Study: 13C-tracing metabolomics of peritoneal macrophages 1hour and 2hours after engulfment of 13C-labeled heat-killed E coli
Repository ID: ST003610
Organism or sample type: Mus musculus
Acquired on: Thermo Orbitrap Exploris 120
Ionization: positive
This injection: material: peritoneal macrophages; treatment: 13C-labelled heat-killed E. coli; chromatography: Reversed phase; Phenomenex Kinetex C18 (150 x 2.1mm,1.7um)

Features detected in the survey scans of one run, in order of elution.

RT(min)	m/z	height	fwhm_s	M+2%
2.86	96.056	9.5e4	4	-
2.86	129.122	7.9e4	3	-
2.86	108.056	6.9e4	3	-
2.86	127.087	6.8e4	4	-
2.86	87.055	5.1e4	3	-
2.86	126.066	4.9e4	3	-
2.86	130.098	4.8e4	5	-
2.86	141.066	4.7e4	2	-
2.86	127.123	4.7e4	4	-
2.86	98.080	4.6e4	2	-
2.86	147.067	4.6e4	10	-
2.87	186.981	6.2e5	79	-
2.87	140.996	1.6e5	68	-
2.87	384.371	4.2e4	3	-
2.87	107.061	1.5e5	3	-
2.87	121.064	8.7e4	3	-
2.87	100.063	6.6e4	3	-
2.87	134.071	5.8e4	7	-
2.87	103.956	4.1e4	12	-
2.87	100.040	4.0e4	4	-
2.87	129.102	4.0e4	2	-
2.88	123.079	4.7e5	3	-
2.88	232.182	5.5e4	3	-
2.88	214.141	4.4e4	18	-
2.88	86.097	4.0e4	6	-
2.88	184.002	7.0e4	38	-
2.88	537.422	6.4e4	5	-
2.88	432.764	5.1e4	2	-
2.89	812.608	4.2e5	27	-
2.89	820.623	2.0e5	29	-
2.89	767.542	1.4e5	17	-
2.89	185.989	8.2e4	68	-
2.89	184.073	5.2e4	2	-
2.89	796.078	5.0e4	19	-
2.89	101.509	4.2e4	4	-
2.89	108.068	5.0e4	12	-
2.90	179.093	2.3e5	1	-
2.90	161.082	2.3e5	10	-
2.90	178.109	1.8e5	8	-
2.90	175.098	1.5e5	5	-
